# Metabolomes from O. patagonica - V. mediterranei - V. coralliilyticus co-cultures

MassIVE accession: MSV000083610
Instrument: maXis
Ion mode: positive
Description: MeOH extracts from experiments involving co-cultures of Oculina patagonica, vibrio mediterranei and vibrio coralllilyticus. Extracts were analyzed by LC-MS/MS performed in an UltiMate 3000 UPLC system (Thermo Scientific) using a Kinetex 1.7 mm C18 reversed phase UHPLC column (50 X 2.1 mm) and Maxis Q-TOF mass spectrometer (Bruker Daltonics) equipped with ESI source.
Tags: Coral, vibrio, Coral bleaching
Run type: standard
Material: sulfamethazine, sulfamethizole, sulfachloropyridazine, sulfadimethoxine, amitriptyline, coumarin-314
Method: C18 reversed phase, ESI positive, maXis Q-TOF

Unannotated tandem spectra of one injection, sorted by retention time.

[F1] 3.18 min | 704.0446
(264.8962 14%), (456.9482 5%), (476.8091 6%), (478.9601 9%), (486.8956 14%), (500.7135 17%), (503.7656 10%), (532.6806 13%), (533.7221 10%), (548.6780 11%), (549.0618 18%), (552.9014 9%), (573.8967 13%), (575.9512 13%), (580.9169 15%), (582.0226 9%), (586.0453 8%), (591.2827 9%), (601.9824 18%), (602.0333 74%), (622.0360 8%), (626.2327 14%), (640.0221 13%), (644.0049 100%), (645.0056 11%), (659.9852 7%), (695.9470 10%), (700.9927 14%)

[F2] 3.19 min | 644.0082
(195.1045 34%), (208.9774 24%), (279.9802 16%), (282.8657 39%), (312.9214 20%), (332.0040 12%), (355.0100 37%), (395.0064 24%), (424.7020 21%), (433.0139 32%), (453.8859 30%), (454.0119 17%), (456.0760 29%), (464.7589 21%), (491.0379 30%), (518.0082 17%), (518.0610 29%), (533.8152 36%), (540.0104 41%), (546.7245 14%), (581.1124 18%), (581.9266 34%), (583.8716 25%), (599.3325 23%), (601.9897 100%), (602.0366 76%), (602.0671 65%), (602.9642 43%), (603.0037 79%), (603.0471 49%), (619.8803 23%), (638.0266 14%), (638.0903 23%), (639.9550 31%), (640.9802 32%)

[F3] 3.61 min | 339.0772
(108.0490 10%), (125.0694 10%), (130.9978 11%), (136.0659 12%), (138.0470 14%), (148.0556 17%), (150.0611 14%), (154.0635 100%), (155.0703 70%), (156.0780 34%), (157.0798 18%), (184.0071 36%), (186.0010 18%), (187.0017 5%), (187.2287 4%), (187.9644 9%), (201.0538 4%), (201.0745 13%), (238.8997 10%), (244.8368 10%), (273.0869 12%)

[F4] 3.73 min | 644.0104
(120.0944 5%), (176.9239 15%), (269.9419 6%), (310.9998 6%), (313.0668 13%), (333.0620 100%), (334.0696 6%), (335.0461 11%), (335.0967 14%), (352.9506 9%), (353.9859 8%), (367.0461 12%), (369.1187 11%), (385.8567 14%), (388.0511 11%), (409.9844 16%), (455.9898 8%), (464.9568 5%), (466.9153 11%), (508.0179 11%), (522.0170 14%), (537.9637 6%), (543.0056 7%), (547.0267 8%), (553.9615 7%), (561.9412 9%), (571.9450 9%), (579.9238 11%), (579.9691 6%), (583.0144 13%), (602.0156 23%), (602.1571 9%), (603.0156 13%), (607.5620 7%), (639.9953 12%), (644.0105 75%)

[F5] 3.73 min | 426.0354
(108.0406 10%), (116.0274 6%), (140.0173 10%), (156.0100 100%), (156.0433 9%), (156.0829 25%), (157.0282 8%), (157.0807 7%), (157.9617 4%), (158.0069 9%), (166.0976 7%), (167.0547 8%), (182.9890 4%), (185.1003 8%), (202.0299 7%), (204.9169 6%), (247.0605 50%), (248.2638 4%), (249.1672 4%), (275.0640 7%), (302.8233 7%), (307.2454 5%), (311.0290 15%), (311.0744 5%), (313.1508 7%), (349.0205 8%), (356.9510 6%), (369.0003 5%), (369.0268 6%), (385.0566 9%)

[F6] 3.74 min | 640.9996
(297.0742 22%), (322.9691 15%), (333.0736 42%), (344.7888 17%), (367.0386 26%), (367.0866 19%), (385.0529 23%), (397.8437 22%), (428.9818 26%), (444.9573 23%), (477.9990 22%), (481.9764 14%), (521.8614 12%), (537.9948 17%), (539.9886 14%), (598.6224 14%), (602.0278 100%), (602.0809 23%), (602.1420 15%), (603.0665 22%), (605.2797 10%), (621.9838 11%), (622.0462 20%), (631.0154 25%)

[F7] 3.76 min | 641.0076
(158.9583 33%), (231.0819 46%), (262.0267 20%), (269.0909 37%), (326.9786 33%), (333.0755 40%), (339.1205 33%), (396.9406 20%), (427.2746 30%), (434.7609 37%), (455.9811 21%), (458.8979 18%), (463.8433 19%), (474.4804 21%), (499.7602 31%), (522.7393 22%), (525.0348 24%), (551.9205 43%), (580.7062 34%), (581.9706 54%), (583.3005 19%), (597.0774 31%), (601.9536 69%), (602.0129 100%), (602.0619 34%), (603.0439 71%), (619.9559 38%), (637.9996 33%), (641.0045 34%)

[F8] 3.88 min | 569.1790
(166.9658 19%), (181.9015 14%), (196.0975 24%), (214.1082 15%), (226.1197 9%), (227.1284 10%), (240.1789 14%), (277.0888 14%), (279.0792 11%), (286.1143 14%), (291.0894 100%), (292.8730 15%), (293.1069 20%), (302.1489 16%), (305.9415 14%), (318.1848 7%), (318.9722 14%), (325.8296 11%), (327.0574 13%), (334.1423 20%), (334.1778 15%), (343.0906 11%), (356.1593 11%), (357.1534 11%), (380.9209 12%), (384.1741 8%), (387.8702 12%), (388.6891 19%), (392.0973 14%), (398.0920 27%), (398.1243 29%), (398.9038 17%), (413.8227 12%), (427.1360 14%), (490.0210 23%), (498.9154 8%)

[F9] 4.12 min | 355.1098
(106.0719 23%), (108.0520 14%), (120.0533 17%), (123.0379 15%), (124.0377 20%), (131.0844 13%), (136.0550 16%), (143.0570 19%), (144.0701 18%), (145.0744 16%), (146.0814 21%), (166.0488 15%), (168.0776 25%), (178.8833 17%), (184.0742 13%), (186.0652 56%), (187.0698 33%), (200.0880 19%), (213.0772 16%), (220.0020 18%), (226.0990 16%), (227.0966 15%), (230.0450 13%), (242.0654 26%), (243.0905 65%), (244.0928 46%), (244.1169 36%), (245.0925 13%), (245.1283 12%), (248.0342 12%), (256.0710 31%), (257.1050 30%), (259.1242 70%), (260.1153 31%), (305.0742 100%), (306.0753 22%)

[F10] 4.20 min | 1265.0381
(217.0162 4%), (586.9490 7%), (600.7975 7%), (606.8513 6%), (644.0226 100%), (645.0129 13%), (647.0085 6%), (764.8827 5%), (814.8943 5%), (839.7711 11%), (876.5097 7%), (886.6647 8%), (887.6913 7%), (887.9260 8%), (924.5477 6%), (940.5536 7%), (953.0209 6%), (958.4676 6%), (1004.8215 4%), (1024.6177 6%), (1058.9686 10%), (1062.8193 10%), (1093.0111 6%), (1120.4464 4%), (1147.3004 8%), (1172.6483 5%)

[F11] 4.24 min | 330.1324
(105.0367 7%), (140.9155 8%), (142.9805 10%), (173.0175 9%), (185.0956 7%), (212.1121 9%), (228.1064 9%), (240.9139 10%), (283.0802 10%), (284.0916 100%), (285.0890 6%), (286.1003 9%), (288.9500 3%), (302.1004 5%), (319.0371 8%), (323.9393 11%)

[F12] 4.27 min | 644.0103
(149.9530 49%), (186.8828 44%), (208.9659 96%), (227.0612 43%), (244.9552 41%), (298.8624 56%), (311.9727 51%), (316.9506 31%), (317.9395 55%), (328.8671 32%), (333.0711 47%), (413.9471 55%), (442.9067 49%), (466.9800 42%), (469.9674 95%), (484.8569 32%), (518.0112 57%), (520.0087 62%), (523.8106 39%), (531.9041 28%), (548.0585 52%), (561.9865 38%), (562.0201 82%), (581.9286 32%), (582.0245 87%), (599.0241 56%), (601.9884 52%), (602.0413 100%), (602.1450 69%), (604.0609 43%), (641.9354 35%)
